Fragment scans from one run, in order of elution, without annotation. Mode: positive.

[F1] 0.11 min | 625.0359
623.0319|172  622.0292|1000  558.0152|43  540.0058|118
477.9890|43

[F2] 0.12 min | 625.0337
623.0326|185  622.0288|1000  558.0161|42  540.0057|116
477.9899|45

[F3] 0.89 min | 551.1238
429.0704|177  411.0635|62  393.0482|60  273.0287|67
237.0067|72  196.0923|65  195.0869|560  164.0417|145
163.0392|1000  145.0286|77  135.0450|126

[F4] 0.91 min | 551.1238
430.0709|42  429.0697|168  411.0606|113  393.0494|52
237.0109|44  218.9997|46  196.0883|92  195.0883|922
164.0416|69  163.0386|1000  145.0297|82  138.0670|68
135.0445|68  117.0344|50

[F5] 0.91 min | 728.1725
378.0870|115  377.0854|1000  359.0699|46  215.0512|101
197.0427|43  185.0211|48  164.0429|48  163.0392|452

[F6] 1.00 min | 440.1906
440.1906|270  438.1668|69  437.2178|88  201.0779|56
164.0421|154  163.0399|1000  139.0480|54  135.0451|73

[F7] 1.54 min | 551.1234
429.0711|101  411.0567|72  405.0675|40  267.0376|86
249.0309|75  231.0160|57  197.1291|94  196.0896|57
195.0869|714  164.0418|164  163.0388|1000  145.0273|51
135.0434|92

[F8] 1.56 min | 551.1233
429.0656|66  411.0596|41  374.0794|45  345.0491|53
267.0391|47  231.0192|41  197.1277|177  195.0877|709
164.0428|75  163.0394|1000  145.0291|46  135.0441|55

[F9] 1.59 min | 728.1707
378.0883|140  377.0850|1000  374.0754|42  215.0521|108
163.0404|328

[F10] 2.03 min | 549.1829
196.0904|113  195.0876|1000  163.0391|240  138.0662|53

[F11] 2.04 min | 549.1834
196.0905|112  195.0877|1000  163.0389|242  138.0662|55

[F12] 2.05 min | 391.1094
196.0897|106  195.0874|1000  138.0664|156

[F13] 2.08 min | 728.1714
378.0876|139  377.0847|1000  374.0768|74  163.0390|299

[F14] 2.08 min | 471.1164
429.0722|169  411.0614|141  393.0522|57  273.0290|135
267.0384|58  255.0148|101  249.0274|107  237.0101|72
231.0165|63  195.0869|194  164.0420|117  163.0390|1000
145.0294|106  135.0438|153

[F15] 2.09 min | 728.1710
585.1131|43  378.0871|121  377.0844|1000  374.0768|57
163.0387|334

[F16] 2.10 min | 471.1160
429.0710|131  411.0594|155  393.0450|69  323.0431|47
297.0540|55  273.0274|178  255.0199|128  231.0145|50
195.0866|185  164.0419|127  163.0390|1000  145.0287|107
135.0425|98  117.0333|58

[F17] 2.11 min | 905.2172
748.1449|74  747.1453|264  586.1136|50  585.1131|221
567.0991|47  552.1255|95  551.6234|273  551.1234|433
429.0721|58  375.0797|115  374.0768|632  195.0868|204
164.0413|76  163.0392|1000

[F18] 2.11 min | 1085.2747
747.1464|73  552.1270|57  551.6243|149  551.1238|240
378.0882|192  377.0842|1000  374.0762|223  163.0389|228

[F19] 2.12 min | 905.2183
748.1489|103  747.1423|221  585.1127|198  552.1243|99
551.6259|245  551.1248|483  517.1343|63  429.0703|98
375.0792|76  374.0775|597  283.0607|67  195.0871|280
164.0415|100  163.0393|1000

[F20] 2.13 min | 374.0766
273.0277|177  255.0177|114  249.0290|88  218.9945|58
215.0475|52  213.0099|60  195.0892|169  185.0179|83
170.9963|61  164.0393|130  163.0388|1000  145.0286|144
135.0439|413  117.0338|80

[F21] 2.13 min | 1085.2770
747.1440|76  552.1255|49  551.6246|173  551.1234|302
378.0884|166  377.0850|1000  375.0775|40  374.0771|272
163.0384|283

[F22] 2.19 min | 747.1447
747.1419|119  429.0717|76  411.0542|66  392.1072|88
391.1003|1000  378.0910|65  377.0846|516  215.0529|97
199.0381|67  177.0545|107  163.0388|92  145.0267|40

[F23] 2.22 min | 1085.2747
747.1471|83  378.0886|178  377.0846|1000  163.0389|188

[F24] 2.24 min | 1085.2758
747.1441|80  378.0875|180  377.0846|1000  163.0392|181

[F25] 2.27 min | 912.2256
763.1211|46  762.1675|92  761.1599|155  748.1469|87
747.1450|313  585.1034|94  558.1227|46  409.0209|85
178.0598|70  177.0545|521  164.0428|166  163.0390|1000
145.0277|68  135.0411|46

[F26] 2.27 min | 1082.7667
747.1415|58  378.0881|140  377.0846|1000  163.0389|200

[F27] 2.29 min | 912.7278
762.1524|80  761.1633|152  748.1580|94  747.1519|279
557.1231|85  429.0736|147  411.0569|68  409.0215|60
378.9936|55  178.0579|73  177.0546|463  163.0388|1000
145.0271|80

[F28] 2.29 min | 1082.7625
747.1467|63  378.0881|174  377.0847|1000  355.1055|47
163.0387|209

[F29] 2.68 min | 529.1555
195.0870|555  164.0424|144  163.0390|1000  145.0282|96
135.0434|83

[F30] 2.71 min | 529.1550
195.0880|494  164.0425|141  163.0390|1000  145.0299|99
138.0648|44  135.0441|80  117.0349|46

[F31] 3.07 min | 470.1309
468.1941|82  467.2097|42  277.1133|47  277.0662|44
195.0908|41  187.0722|50  164.0440|157  163.0393|1000
145.0267|41  135.0440|112  117.0332|71

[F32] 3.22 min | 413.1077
411.2018|61  411.1678|70  410.1610|80  220.1151|44
195.0869|44  164.0421|109  163.0393|1000  147.0427|93
145.0273|152  135.0414|119  105.0702|44

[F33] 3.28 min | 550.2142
548.2216|104  548.1843|90  547.1879|88  342.1111|44
339.0830|70  338.0979|49  298.0952|85  297.0789|106
253.1104|50  212.1483|166  211.1438|1000  181.0551|44
163.0389|213  137.0226|42

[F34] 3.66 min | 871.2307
869.3461|48  518.1395|48  517.1393|149  343.0820|86
337.0941|84  326.0748|55  325.0681|244  297.0742|49
284.0649|57  283.0589|400  255.0654|81  164.0421|109
163.0388|1000  145.0262|49

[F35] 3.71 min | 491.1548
299.0922|110  257.0806|465  243.0615|74  242.0590|158
239.0695|307  211.0747|174  189.0539|407  183.0818|86
163.0397|211  161.0590|183  145.0661|70  138.0626|92
137.0599|1000  137.0235|313

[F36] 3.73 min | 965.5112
304.1990|98  303.1955|427  286.1884|213  285.1849|1000
239.1794|82  229.1223|44  145.0494|49

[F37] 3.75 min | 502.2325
500.2477|343  500.2098|500  500.1401|367  499.2242|285
437.1894|490  419.1727|373  285.1848|945  255.0667|285
239.1801|415  229.1232|292  203.0524|300  177.0073|417
163.0382|1000  137.0582|410

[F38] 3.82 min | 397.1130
395.2001|63  395.1619|47  395.1314|47  394.1249|60
352.1222|48  203.0698|60  177.0527|44  164.0420|99
163.0390|1000  145.0270|186  137.0519|51  136.0475|59
135.0452|307  117.0337|41

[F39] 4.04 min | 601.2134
599.3070|47  599.2376|84  599.1938|79  598.2160|65
432.1359|43  255.0651|48  247.1151|40  229.1058|160
164.0407|114  163.0393|1000  135.0429|69

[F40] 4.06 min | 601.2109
601.2019|69  599.2299|117  598.2932|80  598.2470|62
598.1921|75  585.1548|61  305.1315|60  245.0804|89
229.1072|165  177.0533|74  164.0470|60  163.0388|1000
145.0287|84  127.0400|60

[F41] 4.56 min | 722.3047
720.3064|73  720.2560|48  375.2091|47  374.1994|163
373.1985|1000  371.1670|79  371.1078|46  316.1309|44
315.1328|113  163.0402|122

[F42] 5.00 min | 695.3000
695.3054|118  693.1950|54  530.6978|66  358.2052|77
357.2085|97  353.1257|111  329.1774|107  282.1072|61
247.1166|91  191.0704|1000  163.0765|87  163.0407|84
137.0608|48

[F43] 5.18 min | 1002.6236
1002.6212|1000  873.5519|27  761.4614|22  760.4600|81
689.4199|39  672.4271|26  671.4077|59  590.3539|49
572.3406|19  490.3080|16  489.3067|64  390.2383|37
180.1019|16  163.0396|19

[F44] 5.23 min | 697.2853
694.2859|52  369.1113|91  351.1105|75  329.1774|122
208.0694|124  207.0652|1000  175.0366|142  147.0430|73
86.0966|69

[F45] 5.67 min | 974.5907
974.5923|1000  862.5126|34

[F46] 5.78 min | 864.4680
864.4672|1000  820.4535|22  749.4554|22  732.4339|21
731.4282|27  703.4288|32

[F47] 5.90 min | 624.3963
622.0290|1000  540.0057|109  477.9903|45

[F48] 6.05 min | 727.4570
596.3671|82  484.2828|182  483.2813|746  413.2458|260
412.2450|1000  395.2350|174  394.2342|524  384.2491|94
314.1810|67  313.1758|398  295.1661|191  245.1859|55
185.1284|100  157.1333|63

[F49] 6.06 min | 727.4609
484.2860|289  483.2812|845  413.2490|284  412.2437|1000
395.2368|221  394.2352|787  384.2484|139  314.1793|131
313.1759|596  296.1692|86  295.1653|341  185.1274|108
157.1334|127  72.0818|111

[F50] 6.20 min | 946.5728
946.5670|598  945.5645|1000

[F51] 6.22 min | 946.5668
946.5635|485  945.5605|1000

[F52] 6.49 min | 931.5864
931.5832|1000  377.1784|53

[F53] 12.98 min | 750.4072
712.3821|155  711.3815|401  710.3838|490  709.3817|1000

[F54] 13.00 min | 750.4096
712.3834|190  711.3832|486  710.3843|552  709.3797|1000

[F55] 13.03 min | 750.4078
712.3823|187  711.3814|553  710.3829|604  709.3810|1000

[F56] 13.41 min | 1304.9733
1304.9841|129  711.9514|78  704.9626|77  703.9553|448
702.9629|195  701.9594|1000  681.9664|48  622.0273|162
266.9150|60

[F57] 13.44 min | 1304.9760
1304.9701|73  713.9556|65  711.9617|63  705.9706|40
704.9529|78  703.9578|535  702.9600|107  701.9603|1000
622.0250|110

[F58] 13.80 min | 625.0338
623.0313|178  622.0284|1000  558.0152|43  540.0060|106
477.9881|44

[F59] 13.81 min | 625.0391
623.0324|174  622.0286|1000  558.0167|42  540.0059|124
477.9888|46

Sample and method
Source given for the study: food metagenome
Mass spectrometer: maXis
Run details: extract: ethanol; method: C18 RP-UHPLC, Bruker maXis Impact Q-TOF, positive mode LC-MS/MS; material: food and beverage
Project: Global Foodomics dataset 3500
Accession: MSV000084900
